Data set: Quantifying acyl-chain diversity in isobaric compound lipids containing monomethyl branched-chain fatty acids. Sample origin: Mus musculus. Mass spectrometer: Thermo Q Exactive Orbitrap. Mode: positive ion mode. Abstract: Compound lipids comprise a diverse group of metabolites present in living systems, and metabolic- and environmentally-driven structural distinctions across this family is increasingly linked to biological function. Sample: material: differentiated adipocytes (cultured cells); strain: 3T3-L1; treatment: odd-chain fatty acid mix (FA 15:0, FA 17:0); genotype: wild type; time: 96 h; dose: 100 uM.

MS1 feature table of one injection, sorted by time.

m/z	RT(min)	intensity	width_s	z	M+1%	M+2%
284.331	5.33	4.0e5	67	-	-	-
508.340	5.59	1.2e6	45	1	28	-
551.445	6.15	4.9e5	27	1	32	-
413.182	6.18	4.6e5	37	1	20	-
345.194	6.19	1.7e6	36	-	-	-
283.224	6.21	2.6e6	38	1	16	-
413.266	6.21	8.3e5	47	-	-	-
242.284	6.46	9.3e5	47	1	18	-
522.355	6.63	1.9e6	51	-	-	-
346.331	6.74	9.0e5	44	-	-	-
360.362	7.11	6.5e5	93	-	-	-
523.359	7.12	5.4e5	51	1	19	-
496.340	7.24	1.3e6	48	-	-	-
497.343	7.28	3.4e5	48	1	17	-
272.258	7.50	8.8e5	35	1	17	-
220.182	7.53	6.9e5	29	-	-	-
219.174	7.69	2.2e6	31	-	-	-
529.399	7.76	3.9e5	48	-	-	-
637.305	7.78	1.8e6	72	1	35	8
654.331	7.78	1.3e6	72	1	35	8
724.409	7.78	7.2e5	70	1	44	10
738.425	7.78	6.6e5	70	1	43	-
684.369	7.80	3.6e5	69	1	18	-
420.331	8.01	8.5e5	45	-	-	-
448.363	8.02	7.3e5	45	1	26	-
298.346	8.14	9.4e5	60	-	-	-
374.326	8.78	8.7e5	37	1	25	4
332.279	8.78	1.4e6	36	-	-	-
301.237	8.78	1.3e6	36	1	20	-
353.208	8.80	4.5e5	36	1	23	-
388.341	8.80	4.3e5	36	-	-	-
241.179	8.81	1.3e6	35	-	-	-
346.294	8.81	1.4e6	36	1	19	-
438.297	9.27	3.6e5	40	-	-	-
510.355	9.29	6.1e5	42	-	-	-
314.341	9.99	3.5e5	46	-	-	-
430.388	10.47	3.4e5	27	1	28	-
374.362	10.74	3.3e6	36	-	-	-
375.366	10.76	8.1e5	36	1	14	-
405.245	10.91	4.4e5	2	-	-	-
732.553	10.92	3.0e6	2	1	42	27
760.584	10.92	2.0e6	2	1	45	13
758.569	10.92	1.3e6	2	1	48	-
746.568	10.92	1.0e6	2	1	44	26
358.367	10.92	8.7e5	2	1	22	20
730.538	10.92	7.6e5	2	1	42	-
354.409	10.92	5.8e5	2	1	23	-
786.600	10.92	5.1e5	2	1	50	-
682.363	10.92	4.1e5	2	1	43	-
788.615	10.92	3.7e5	2	1	40	-
782.569	10.92	3.6e5	2	1	51	-
780.553	10.92	3.4e5	2	1	49	-
774.600	10.92	3.4e5	2	1	44	-
848.770	11.20	4.0e5	1	1	59	-
820.738	11.20	3.5e5	1	1	58	-
388.393	11.23	6.6e5	53	1	30	-
524.371	11.40	2.3e6	34	-	-	-
525.374	11.44	6.6e5	34	-	-	-
848.770	11.49	3.6e5	1	1	59	-
410.472	11.62	1.1e6	1	1	29	4
382.440	11.66	6.4e5	33	-	-	-
410.472	11.68	5.1e5	1	1	29	-
353.266	11.73	5.2e5	29	-	-	-
482.324	11.95	5.3e5	34	-	-	-
431.384	12.46	7.2e5	27	-	-	-
368.425	12.52	6.0e5	35	1	29	-
406.252	12.52	4.2e5	37	-	-	-
822.753	12.68	7.0e5	1	1	50	-
848.769	12.68	6.7e5	1	1	56	-
820.738	12.68	6.3e5	1	1	58	-
850.785	12.68	5.5e5	1	1	53	28
343.284	12.70	4.4e5	24	1	23	-
820.738	12.90	9.8e5	1	1	59	-
822.753	12.90	9.8e5	1	1	58	-
848.769	12.90	9.6e5	1	1	56	-
850.784	12.90	8.2e5	1	1	51	27
836.769	12.90	4.8e5	1	1	52	-
846.754	12.90	4.7e5	1	1	61	-
876.800	12.90	3.9e5	1	1	67	-
818.722	12.90	3.7e5	1	1	60	-
834.754	12.90	3.7e5	1	1	67	-
848.769	12.99	6.0e5	1	1	53	-
822.753	12.99	5.2e5	1	1	56	-
850.784	12.99	5.0e5	1	1	53	-
820.738	12.99	4.8e5	1	1	53	-
848.769	13.04	3.4e5	2	1	59	-
850.784	13.13	4.8e5	2	1	52	28
848.769	13.13	4.6e5	2	1	56	-
822.753	13.13	4.0e5	2	1	52	-
820.738	13.13	3.7e5	2	1	52	-
822.753	13.19	4.1e5	1	-	-	-
820.738	13.19	3.8e5	1	1	57	-
848.769	13.22	7.1e5	1	1	58	-
822.753	13.22	6.9e5	1	1	52	-
820.738	13.22	6.7e5	1	1	47	-
850.784	13.22	5.9e5	1	1	58	-
876.800	13.22	3.6e5	1	1	55	-
820.738	13.33	8.0e5	1	1	58	-
822.753	13.33	7.7e5	1	1	53	-
848.769	13.33	7.7e5	1	1	58	-
